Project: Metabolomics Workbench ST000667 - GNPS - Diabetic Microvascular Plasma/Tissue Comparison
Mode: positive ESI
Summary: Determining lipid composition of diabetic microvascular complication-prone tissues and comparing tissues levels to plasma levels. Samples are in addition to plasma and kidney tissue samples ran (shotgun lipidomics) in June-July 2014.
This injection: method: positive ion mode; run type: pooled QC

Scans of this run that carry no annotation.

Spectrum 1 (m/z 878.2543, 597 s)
+++ (above 33% of base peak): 355.0703, 371.0988, 873.6923, 878.2515
++ (8-33%): 266.9990, 281.0521, 341.0254, 429.0872, 445.1156, 519.1299, 860.6901
+ (below 8%): 207.0284, 223.0665, 225.0475, 297.0814, 324.9928, 340.9976, 369.1129, 429.1081, 576.5139, 597.4767, 602.5170, 621.4745

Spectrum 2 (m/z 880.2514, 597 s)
+++ (above 33% of base peak): 355.0679, 357.0658, 371.1016, 797.6542, 880.2526
++ (8-33%): 223.0625, 267.0010, 281.0484, 297.0781, 341.0146, 342.0211, 343.0151, 356.0611, 356.0787, 372.0984, 373.1037, 429.0840, 430.0861, 431.0757, 445.1145, 446.1005, 447.1163, 535.4639, 561.4742, 798.6444, 798.6685
+ (below 8%): 283.0481, 599.4792

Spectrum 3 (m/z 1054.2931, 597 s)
+++ (above 33% of base peak): 355.0692, 429.0872, 503.1056, 1054.2885
++ (8-33%): 221.0846, 281.0508, 295.1037, 299.0620, 341.0179, 415.0352, 577.1244, 1037.2653
+ (below 8%): 147.0660, 149.0449, 207.0322, 225.0430, 239.0949, 266.9992, 326.9664, 359.0282, 369.1219, 400.9836, 475.0023, 489.0537, 651.1346, 799.1779, 1021.2292, 1050.9049

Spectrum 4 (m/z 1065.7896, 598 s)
+++ (above 33% of base peak): 281.0507, 341.0139, 355.0675, 371.0996, 429.0866, 503.1058, 1005.6746, 1054.2786, 1065.7855
++ (8-33%): 184.0739, 195.0407, 221.0834, 266.9933, 285.0099, 295.0991, 299.0621, 359.0270, 369.1183, 372.0959, 373.0999, 400.9846, 415.0319, 445.1170, 446.1073, 823.6556, 900.7021, 901.7035, 1021.6252

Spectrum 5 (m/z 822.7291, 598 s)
+++ (above 33% of base peak): 822.7333
++ (8-33%): 522.4485, 523.4576, 524.4636, 576.5012
+ (below 8%): 59.0638, 520.4363, 521.4385, 521.4509, 525.4666, 546.4659, 547.4597, 548.4589, 549.4826, 550.4858, 551.4781, 551.4984, 575.4738, 577.4816, 577.5022, 578.5156, 579.4938, 603.5286, 604.5308, 605.5333, 804.7717, 805.6981, 805.7266

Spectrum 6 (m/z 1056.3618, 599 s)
+++ (above 33% of base peak): 221.0845, 281.0510, 355.0695, 356.0708, 357.0679, 429.0877, 430.0891, 431.0865, 503.1058, 505.1041, 1039.2642
++ (8-33%): 222.0849, 223.0818, 282.0517, 283.0486, 295.1029, 299.0614, 341.0177, 342.0183, 343.0151, 369.1212, 415.0356, 417.0334, 504.1068, 577.1237, 578.1252, 579.1226, 1052.8862

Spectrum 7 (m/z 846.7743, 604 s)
+++ (above 33% of base peak): 547.4621, 548.4733, 549.4782, 550.4881, 551.4907, 572.4722, 573.4774, 574.4864, 575.4924, 600.5012, 601.5069, 829.7127
++ (8-33%): 545.4524, 546.4572, 571.4683, 576.5033, 577.5042, 599.4984, 602.5181, 603.5228, 811.7031
+ (below 8%): 261.2203, 262.2241, 263.2342, 311.2568, 313.2701, 339.2837, 340.2913

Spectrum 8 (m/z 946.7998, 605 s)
+++ (above 33% of base peak): 599.4999, 649.5154, 651.5270, 929.7476
++ (8-33%): 195.0359, 313.2508, 597.4852, 601.5107, 623.5005, 624.5051, 625.5118, 647.4991
+ (below 8%): 337.2734, 339.2882, 355.0713, 371.0987, 573.4838, 600.5015, 626.5142, 627.5256, 673.5073, 675.5330, 911.7427

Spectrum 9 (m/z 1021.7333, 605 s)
+++ (above 33% of base peak): 195.0361, 1021.7379
+ (below 8%): 116.9695, 134.9774, 143.1181, 655.4566, 875.7009, 876.7197, 901.7068, 901.7458, 943.7112, 944.6328, 1004.6632, 1004.8796

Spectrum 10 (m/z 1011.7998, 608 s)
+++ (above 33% of base peak): 951.6887, 1011.8045
++ (8-33%): 926.7189
+ (below 8%): 59.0643, 195.0345, 339.2885, 573.4913, 597.4845, 625.5051, 649.5153, 795.7297, 877.6904, 877.7172, 952.6761, 967.6697

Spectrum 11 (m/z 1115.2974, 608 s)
+++ (above 33% of base peak): 1115.2947
++ (8-33%): 355.0693, 429.0812
+ (below 8%): 221.0836, 222.0888, 237.0814, 266.9940, 281.0490, 282.0473, 297.1011, 341.0064, 343.0030, 356.0594, 356.0778, 357.0652, 371.1042, 429.0992, 430.0821, 430.1015, 431.0804, 432.0934, 504.1057, 505.1123, 578.1241, 875.6885, 876.7582, 1079.9174, 1106.8199

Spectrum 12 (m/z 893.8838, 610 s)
+++ (above 33% of base peak): 577.5137, 578.5106, 825.6878, 828.6552, 846.6689, 858.7142
++ (8-33%): 324.1024, 523.4677, 547.4706, 571.4759, 575.5010, 576.3850, 579.5159, 593.5081, 596.5873, 599.5040, 603.5289, 604.5493, 605.5312, 605.5424, 619.5299, 799.6539, 827.6841, 876.6996, 876.7374, 876.7867, 876.8535, 893.8764

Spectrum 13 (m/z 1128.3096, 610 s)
+++ (above 33% of base peak): 429.0871, 1128.3049
++ (8-33%): 221.0847, 281.0514, 295.1033, 341.0179, 355.0694, 503.1054, 1111.2820
+ (below 8%): 147.0659, 149.0454, 207.0327, 225.0431, 239.0950, 266.9998, 299.0618, 326.9652, 359.0284, 369.1218, 400.9842, 415.0360, 489.0542, 563.0704, 577.1237, 651.1418, 873.1970, 1095.2490, 1124.6705

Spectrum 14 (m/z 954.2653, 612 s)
+++ (above 33% of base peak): 355.0693, 371.1006, 954.2700
++ (8-33%): 281.0519, 297.0805, 341.0148, 343.0180, 356.0724, 357.0685, 372.1021, 373.0989, 429.0869, 430.0852, 431.0890, 445.1201, 446.1191, 447.1242
+ (below 8%): 223.0648, 266.9996, 282.0498, 283.0499, 285.0123, 299.0677, 359.0301, 503.1067, 521.1338, 893.6997, 952.7582

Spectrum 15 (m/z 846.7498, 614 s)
+++ (above 33% of base peak): 547.4688, 549.4841, 573.4839, 575.4993, 601.5151, 829.7235, 846.7469
++ (8-33%): 263.2375, 551.5031, 577.5153, 811.7128
+ (below 8%): 237.2219, 239.2372, 245.2272, 265.2532, 285.2427, 311.2584, 313.2741, 319.2635, 337.2733, 339.2888, 603.5302, 844.0311

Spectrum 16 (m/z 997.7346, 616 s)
+++ (above 33% of base peak): 195.0355, 575.5031, 652.5303, 877.7224, 937.7365, 980.6723
++ (8-33%): 143.1160, 573.4953, 599.4961, 649.5233, 650.5293, 651.5266, 917.6417, 920.6534, 937.7018, 951.7378
+ (below 8%): 311.2395, 576.5132, 599.5335, 631.4559, 652.5716, 839.7007, 901.7245, 915.7372, 929.7399, 955.7476, 980.7251, 980.9070

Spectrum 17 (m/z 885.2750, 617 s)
+++ (above 33% of base peak): 563.5007, 866.8221, 885.2821
++ (8-33%): 264.2686, 580.8257, 581.8321, 586.5887, 587.5031, 589.5166, 599.4999, 611.5059, 612.8790, 867.7355, 877.7151
+ (below 8%): 236.2369, 262.2541, 287.2392, 313.2755, 561.4822, 564.5032, 575.5013, 579.8203, 585.4807, 597.4851, 601.5121, 613.8901, 625.5106, 867.8392

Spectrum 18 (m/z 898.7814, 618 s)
+++ (above 33% of base peak): 599.4986, 601.5135, 881.7516, 898.7767
++ (8-33%): 263.2372, 603.5283, 863.7436
+ (below 8%): 245.2264, 261.2216, 265.2527, 319.2631, 337.2735, 339.2888, 525.4637, 575.5002, 597.5804, 603.1206, 617.5099, 625.5143, 627.5300, 895.8932

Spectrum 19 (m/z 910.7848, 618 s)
+++ (above 33% of base peak): 910.7796
++ (8-33%): 589.5151, 892.8406, 893.7549
+ (below 8%): 262.2515, 264.2683, 287.2375, 313.2533, 337.2701, 339.2889, 561.4855, 563.4995, 575.5020, 577.5179, 587.4968, 599.4981, 601.5149, 603.5309, 606.6166, 611.4998, 612.6028, 613.5166, 615.5290, 623.5018, 625.5151, 637.5167, 651.5303, 875.7510

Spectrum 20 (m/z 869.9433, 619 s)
+++ (above 33% of base peak): 561.4877, 563.5022, 575.5037, 587.5038, 601.5172
++ (8-33%): 572.5773, 573.4941, 589.5029, 589.5304, 599.4920
+ (below 8%): 250.2449, 265.2443, 337.2809, 547.4629, 563.5309, 572.5547, 573.4702, 574.4778, 574.5607, 575.5276, 577.5136, 587.5526, 588.5999, 598.5908, 601.5572

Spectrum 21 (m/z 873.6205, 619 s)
+++ (above 33% of base peak): 574.4891, 575.5004, 576.5038, 578.5194, 599.5002, 600.5040, 856.7413
++ (8-33%): 573.4844, 577.5162, 601.5159, 602.5190
+ (below 8%): 243.2105, 261.2206, 262.2236, 263.2367, 313.2732, 314.2764, 337.2741, 339.2884, 550.4885, 604.5328, 838.7294, 855.7367, 870.9577

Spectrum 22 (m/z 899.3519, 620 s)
+++ (above 33% of base peak): 599.4988, 601.5132
++ (8-33%): 575.4991, 600.5035, 602.5193, 603.5303, 625.5148, 881.7524, 882.7543
+ (below 8%): 261.2206, 263.2364, 265.2527, 337.2719, 339.2880, 576.5032, 597.4816, 604.5333, 626.5198, 863.7409

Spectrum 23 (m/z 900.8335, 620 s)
+++ (above 33% of base peak): 600.5029, 601.5081, 602.5181, 603.5217, 883.7580
++ (8-33%): 576.5021, 577.5070, 599.4995, 604.5339, 605.5369, 626.5179, 627.5229, 865.7469
+ (below 8%): 261.2202, 263.2357, 264.2396, 265.2510, 339.2863, 340.2917, 575.4996, 598.4865, 625.5130, 629.5390, 882.7516, 897.8833

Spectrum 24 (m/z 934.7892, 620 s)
+++ (above 33% of base peak): 600.5059, 601.5088, 602.5188, 603.5156, 916.8406, 934.7867
++ (8-33%): 577.5063, 589.5098, 599.4899, 605.5359, 612.6038, 613.5229, 630.6162, 852.7003, 917.7556
+ (below 8%): 262.2556, 264.2657, 551.5041, 575.5107, 576.5024, 604.5367, 606.6025, 614.6237, 649.5107, 865.7059, 866.7302, 883.7814, 900.8135

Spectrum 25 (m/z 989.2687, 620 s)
+++ (above 33% of base peak): 903.7311, 906.7724, 953.7535, 989.2719
++ (8-33%): 281.0542, 355.0775, 371.0921, 429.0816, 503.0915, 601.5063, 903.6926, 904.7325, 906.7339, 907.2795, 929.7667, 953.7111, 953.8538
+ (below 8%): 325.2083, 445.1017, 445.1449, 904.7537, 906.6930, 907.2508

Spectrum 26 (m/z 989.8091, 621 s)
+++ (above 33% of base peak): 989.8177
++ (8-33%): 904.7404
+ (below 8%): 59.0634, 281.0529, 341.0195, 355.0689, 356.0680, 371.0983, 372.1025, 429.0947, 445.1185, 503.1099, 624.5037, 827.6854, 877.7018, 907.7466, 929.7097, 929.7578, 945.7364

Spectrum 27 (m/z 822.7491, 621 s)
+++ (above 33% of base peak): 523.4689, 549.4840, 551.5015, 577.5150, 822.7478
+ (below 8%): 211.2061, 239.2372, 265.2528, 521.4539, 605.5452, 805.7222, 820.1071

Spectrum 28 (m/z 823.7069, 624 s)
+++ (above 33% of base peak): 523.4701, 524.4736, 549.4855, 550.4889, 578.5201
++ (8-33%): 551.4999, 552.5044, 577.5165
+ (below 8%): 521.4531, 522.4572, 606.5516, 806.7251, 821.1153

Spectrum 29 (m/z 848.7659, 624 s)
+++ (above 33% of base peak): 549.4835, 551.4999, 575.4989, 577.5137, 603.5305, 848.7621
++ (8-33%): 831.7379
+ (below 8%): 237.2224, 239.2382, 263.2380, 265.2536, 313.2748, 339.2905, 547.4695, 547.7249, 573.6566, 577.0711, 813.7278, 846.0391

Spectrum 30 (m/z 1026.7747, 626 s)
+++ (above 33% of base peak): 195.0368, 1026.7665
++ (8-33%): 196.0401
+ (below 8%): 116.9697, 355.0730, 371.1049, 429.0875, 445.1217, 853.7194
